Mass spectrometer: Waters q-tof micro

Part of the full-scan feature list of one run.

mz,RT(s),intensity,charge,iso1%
676.525,249,3.9e3,1,41
779.549,249,3.3e3,-,-
623.505,250,6.6e3,1,40
649.520,250,6.4e3,1,40
744.485,250,3.2e3,-,-
885.534,250,1.4e3,-,-
930.608,250,8.8e3,1,60
702.541,250,2.4e3,-,-
925.516,250,1.9e3,-,-
624.503,250,2.3e3,-,-
816.556,251,6.8e3,1,53
707.316,251,1.9e3,-,-
269.227,251,1.7e3,-,-
603.291,251,1.4e3,-,-
707.031,251,4.4e3,-,-
341.305,251,4.2e3,1,24
583.321,251,3.0e3,-,-
865.572,251,2.6e3,-,-
685.573,251,2.4e3,-,-
645.546,251,1.8e3,-,-
641.550,251,1.6e3,-,-
707.172,251,5.2e3,-,-
915.588,251,2.3e3,-,-
862.627,252,8.6e3,-,-
705.491,252,2.4e3,-,-
703.353,252,1.6e3,-,-
704.635,252,5.9e3,-,-
705.349,252,4.5e3,-,-
704.839,252,4.5e3,-,-
685.564,252,3.1e3,1,42
704.357,252,3.1e3,-,-
704.499,252,1.9e3,-,-
704.714,252,2.0e3,-,-
729.581,252,2.3e3,-,-
748.529,252,1.0e4,-,-
885.615,252,2.2e3,-,-
371.268,252,1.6e3,-,-
715.513,252,1.4e3,-,-
492.477,253,4.6e3,1,33
782.865,253,2.0e3,-,-
804.551,253,8.5e3,1,51
690.544,253,4.1e3,1,38
733.478,253,1.8e3,-,-
793.593,253,3.0e3,-,-
837.610,253,6.1e3,-,-
734.352,254,8.5e3,-,-
733.844,254,3.7e3,-,-
733.351,254,2.7e3,-,-
732.195,254,1.6e3,-,-
767.544,254,4.6e3,-,-
718.571,254,2.2e3,-,-
734.152,254,1.4e3,-,-
733.617,254,5.3e3,-,-
717.558,254,4.2e3,-,-
808.887,254,1.5e3,-,-
830.568,255,9.6e3,1,47
856.581,255,2.8e3,-,-
757.548,255,2.7e3,-,-
759.637,255,4.3e3,-,-
752.531,255,3.0e3,-,-
741.522,255,2.2e3,-,-
742.572,256,8.5e3,1,39
759.081,256,5.2e3,-,-
759.229,256,3.7e3,-,-
794.582,256,2.3e3,-,-
763.583,256,1.9e3,-,-
778.539,256,1.8e3,-,-
551.503,256,8.7e3,1,36
760.387,256,1.7e3,-,-
536.503,256,5.4e3,1,44
771.570,256,3.8e3,-,-
768.576,256,6.6e3,-,-
1147.324,256,1.5e3,-,-
806.557,256,1.5e3,-,-
759.384,256,1.4e3,-,-
858.601,256,3.1e3,-,-
797.523,256,3.0e3,1,52
339.290,256,2.2e3,-,-
812.611,256,2.1e3,-,-
313.273,256,1.6e3,-,-
771.516,257,1.1e4,1,39
837.550,257,8.1e3,-,-
806.603,257,2.8e3,-,-
733.472,257,1.8e3,-,-
631.557,257,1.4e3,-,-
793.581,257,6.9e3,-,-
717.566,257,5.9e3,-,-
718.558,257,2.9e3,-,-
774.539,257,2.4e3,-,-
718.531,257,1.9e3,1,47
732.388,257,1.8e3,-,-
730.578,258,1.0e4,1,50
1133.818,258,2.8e3,2,71
775.547,258,2.5e3,-,-
1146.323,258,2.0e3,-,-
733.845,258,1.9e3,-,-
885.550,258,1.7e3,-,-
770.510,258,8.3e3,-,-
714.540,258,6.6e3,1,40
798.586,258,3.9e3,-,-
881.595,258,2.7e3,1,57
661.528,258,2.7e3,-,-
794.563,258,2.0e3,-,-
769.581,258,2.0e3,-,-
737.569,258,1.8e3,-,-
732.421,258,1.8e3,-,-
796.519,258,4.6e3,-,-
856.585,258,2.9e3,1,54
884.617,258,7.6e3,1,66
758.631,258,6.3e3,-,-
702.530,258,2.2e3,-,-
1133.314,258,1.9e3,-,-
733.477,258,1.7e3,-,-
759.499,258,1.6e3,-,-
846.602,258,1.1e4,1,51
798.592,258,3.6e3,-,-
725.542,258,3.4e3,-,-
641.546,258,1.6e3,-,-
814.553,258,1.5e3,-,-
812.542,259,4.6e3,-,-
724.527,259,3.3e3,-,-
1146.822,259,3.1e3,2,70
899.597,259,2.2e3,-,-
732.293,259,1.4e3,-,-
640.578,259,2.2e3,-,-
733.443,259,1.6e3,-,-
613.554,259,1.5e3,-,-
873.580,259,1.4e3,-,-
733.057,259,5.5e3,-,-
733.202,259,3.5e3,1,30
732.927,259,2.1e3,-,-
765.031,259,1.5e3,2,63
639.570,259,2.1e3,-,-
630.577,259,1.7e3,-,-
736.525,260,9.2e3,1,45
615.535,260,5.5e3,1,47
760.390,260,2.5e3,-,-
342.245,260,1.6e3,-,-
759.083,260,8.9e3,-,-
710.512,260,8.8e3,1,63
664.493,260,7.6e3,-,-
732.616,260,6.3e3,-,-
759.229,260,6.1e3,1,22
598.486,260,4.6e3,-,-
842.570,260,3.0e3,1,51
759.379,261,1.8e3,2,115
788.534,261,1.2e4,-,-
863.589,261,1.5e3,-,-
523.473,261,1.5e3,-,-
777.552,261,1.7e3,-,-
815.549,261,2.5e3,-,-
816.620,261,1.7e3,1,58
736.580,261,8.4e3,-,-
651.534,261,6.1e3,-,-
814.563,261,6.0e3,-,-
759.494,261,1.5e3,3,90
784.868,262,1.2e4,-,-
778.540,262,4.5e3,1,56
785.036,262,3.1e3,-,-
737.586,262,3.3e3,-,-
652.538,262,3.2e3,-,-
641.552,262,2.2e3,-,-
785.495,262,1.7e3,-,-
816.593,262,2.8e3,-,-
813.548,262,2.0e3,-,-
788.599,263,6.3e3,-,-
712.489,263,3.2e3,1,50
724.556,263,1.5e3,-,-
790.537,263,4.5e3,-,-
815.561,263,4.4e3,1,65
707.536,263,2.0e3,-,-
737.577,263,2.1e3,-,-
823.538,263,1.6e3,1,82
756.541,263,1.6e3,-,-
549.487,263,1.2e4,1,39
693.513,263,2.1e3,-,-
790.546,264,5.0e3,-,-
730.579,264,1.2e4,1,47
738.511,264,9.8e3,-,-
830.564,264,6.5e3,1,51
718.598,264,5.1e3,1,36
736.530,264,4.7e3,-,-
628.543,264,2.4e3,-,-
930.605,264,1.9e3,-,-
656.566,264,1.6e3,-,-
913.580,264,3.1e3,1,49
788.612,264,2.9e3,-,-
739.505,264,2.5e3,-,-
915.592,264,1.6e3,-,-
872.619,264,1.6e3,-,-
653.550,264,8.6e3,1,51
719.540,264,5.8e3,-,-
824.602,264,3.4e3,-,-
840.559,264,2.0e3,-,-
757.592,264,1.6e3,-,-
729.588,265,7.3e3,-,-
864.640,265,3.6e3,-,-
518.494,265,4.7e3,1,44
911.563,265,3.4e3,-,-
756.598,265,2.4e3,-,-
752.537,265,2.3e3,-,-
512.502,265,2.1e3,-,-
633.525,265,2.8e3,1,50
786.479,265,2.8e3,1,41
744.598,265,1.9e3,-,-
857.584,265,1.8e3,-,-
364.262,266,1.1e4,1,23
608.511,266,5.7e3,1,25
706.019,266,5.1e3,-,-
390.277,266,1.9e3,-,-
508.283,266,9.9e3,-,-
385.275,266,6.7e3,1,26
837.610,266,3.8e3,-,-
786.487,266,2.4e3,-,-
797.529,266,3.0e3,-,-
651.533,267,2.1e3,-,-
744.566,267,7.1e3,-,-
842.572,267,4.1e3,1,72
823.548,267,1.7e3,-,-
488.487,267,1.6e3,-,-
764.541,267,3.2e3,1,40
886.635,267,1.2e4,1,56
617.552,267,2.6e3,1,60
815.574,267,2.6e3,-,-
901.581,267,1.6e3,-,-
821.617,267,1.6e3,-,-
788.599,267,6.7e3,-,-
796.522,267,5.9e3,-,-
815.597,267,2.7e3,-,-
783.564,267,2.0e3,-,-
784.871,268,1.0e4,-,-
822.536,268,4.9e3,-,-
592.541,268,2.5e3,1,20
804.556,268,9.0e3,1,64
641.552,268,4.0e3,1,61
785.039,268,2.6e3,-,-
784.740,268,3.0e3,-,-
712.502,268,2.4e3,-,-
816.582,268,2.1e3,-,-
932.628,268,1.7e3,-,-
851.563,268,1.5e3,-,-
842.648,268,1.5e3,-,-
731.599,269,3.3e3,-,-
672.499,269,2.9e3,1,48
848.556,269,2.9e3,1,65
719.532,269,2.5e3,-,-
823.536,269,2.1e3,-,-
874.566,269,1.8e3,-,-
712.532,269,1.5e3,-,-
916.599,269,1.5e3,-,-
692.508,269,3.4e3,-,-
848.549,269,2.3e3,1,63
758.496,269,2.0e3,-,-
738.511,269,6.7e3,1,36
873.596,269,2.2e3,-,-
848.617,269,1.2e4,1,49
833.589,269,1.0e4,-,-
613.556,269,3.4e3,1,45
805.554,269,2.1e3,-,-
762.590,270,1.9e3,-,-
844.590,270,1.7e3,-,-
900.571,270,1.6e3,-,-
601.520,270,8.8e3,1,45
764.527,270,7.6e3,1,53
651.544,270,1.4e3,-,-
698.513,271,6.4e3,1,48
800.560,271,1.9e3,1,73
790.547,271,3.2e3,-,-
747.010,271,6.7e3,1,11
775.539,271,4.5e3,-,-
840.568,271,2.5e3,-,-
804.622,271,2.2e3,-,-
728.527,271,1.8e3,1,53
704.561,271,7.8e3,-,-
149.024,271,1.5e3,-,-
506.494,272,7.6e3,1,41
730.570,272,5.3e3,-,-
784.513,272,4.5e3,1,56
739.570,272,2.6e3,-,-
726.531,272,1.8e3,-,-
625.521,272,6.6e3,1,41
609.526,272,1.9e3,1,42
756.583,272,4.0e3,1,42
753.550,272,1.5e3,-,-
862.552,272,1.4e3,-,-
813.542,272,1.7e3,-,-
782.579,272,4.6e3,-,-
736.527,272,2.2e3,-,-
591.536,273,7.6e3,1,46
804.595,273,4.4e3,-,-
730.512,273,3.3e3,1,50
843.603,273,1.6e3,-,-
783.598,273,1.5e3,-,-
823.614,273,7.7e3,-,-
807.607,273,3.5e3,-,-
736.587,273,2.2e3,1,51
839.633,273,1.6e3,-,-
842.590,273,1.7e3,-,-
807.552,273,3.3e3,-,-
805.602,273,2.0e3,-,-
755.542,273,4.9e3,-,-
807.565,274,5.2e3,-,-
768.869,274,1.1e4,-,-
842.606,274,2.9e3,-,-
769.039,274,2.9e3,-,-
782.550,274,2.9e3,1,41
937.580,274,3.5e3,1,49
806.564,274,1.2e4,-,-
932.624,274,1.1e4,1,59
858.579,275,3.5e3,-,-
882.596,275,1.7e3,-,-
808.542,275,1.9e3,-,-
808.567,275,4.0e3,-,-
538.520,275,3.9e3,-,-
844.589,275,2.8e3,-,-
718.847,275,6.7e3,-,-
756.538,275,5.9e3,1,31
719.009,275,2.4e3,-,-
718.820,275,2.0e3,-,-
651.535,275,2.0e3,1,42
757.528,275,1.9e3,-,-
848.557,275,4.1e3,1,60
731.602,275,3.2e3,-,-
764.541,276,4.7e3,-,-
738.537,276,2.1e3,-,-
849.603,276,1.8e3,-,-
856.585,276,1.1e4,1,51
814.556,276,6.2e3,-,-
810.871,276,1.9e3,-,-
872.566,276,1.9e3,1,58
845.593,276,1.9e3,-,-
911.566,276,4.7e3,1,62
602.523,276,1.4e3,-,-
540.536,276,7.3e3,1,40
627.531,276,3.7e3,-,-
632.554,276,2.5e3,-,-
763.539,276,6.9e3,-,-
485.295,276,2.1e3,-,-
801.607,276,1.8e3,-,-
391.282,277,1.4e3,-,-
772.516,277,1.0e4,-,-
717.547,277,9.5e3,-,-
510.299,277,8.3e3,-,-
635.539,277,2.0e3,-,-
388.292,277,1.8e3,-,-
806.572,277,7.2e3,-,-
801.619,277,1.7e3,-,-
361.275,278,1.2e4,1,24
819.602,278,3.9e3,-,-
511.305,278,3.1e3,-,-
387.290,278,5.6e3,-,-
788.488,278,1.8e3,-,-
770.559,278,9.5e3,-,-
773.519,278,5.5e3,-,-
724.810,278,3.3e3,-,-
840.620,278,2.8e3,-,-
763.496,278,2.1e3,-,-
724.775,278,2.0e3,-,-
390.277,278,5.3e3,1,34
912.649,279,2.3e3,1,55
762.478,279,2.2e3,-,-
648.499,279,2.0e3,1,47
763.531,279,4.3e3,-,-
627.537,279,4.2e3,1,52
848.614,279,3.5e3,-,-
819.567,279,3.3e3,-,-
678.506,279,2.7e3,1,42
802.533,279,1.5e3,-,-
706.524,279,3.7e3,-,-
809.600,279,2.3e3,-,-
816.554,279,1.5e3,-,-
858.600,279,8.5e3,1,46
613.518,279,3.4e3,1,53
838.542,279,3.1e3,-,-
874.567,279,1.7e3,-,-
875.586,279,1.6e3,-,-
521.454,279,1.9e3,-,-
790.547,280,5.7e3,1,44
819.595,280,5.2e3,-,-
764.618,280,4.8e3,1,44
533.490,280,2.0e3,-,-
563.503,280,3.9e3,-,-
434.268,280,1.8e3,-,-
782.607,281,1.1e4,-,-
589.519,281,4.0e3,1,44
696.494,281,3.9e3,1,36
782.558,281,8.5e3,-,-
783.597,281,5.8e3,-,-
818.610,281,5.0e3,-,-
848.637,281,1.8e3,-,-
788.547,281,7.8e3,-,-
886.632,281,4.5e3,1,54
808.548,281,3.0e3,-,-
722.509,281,2.1e3,1,50
311.259,282,2.9e3,-,-
788.536,282,5.4e3,-,-
859.604,282,2.9e3,-,-
849.611,282,1.8e3,-,-
522.524,282,1.7e3,-,-
775.588,282,3.0e3,-,-
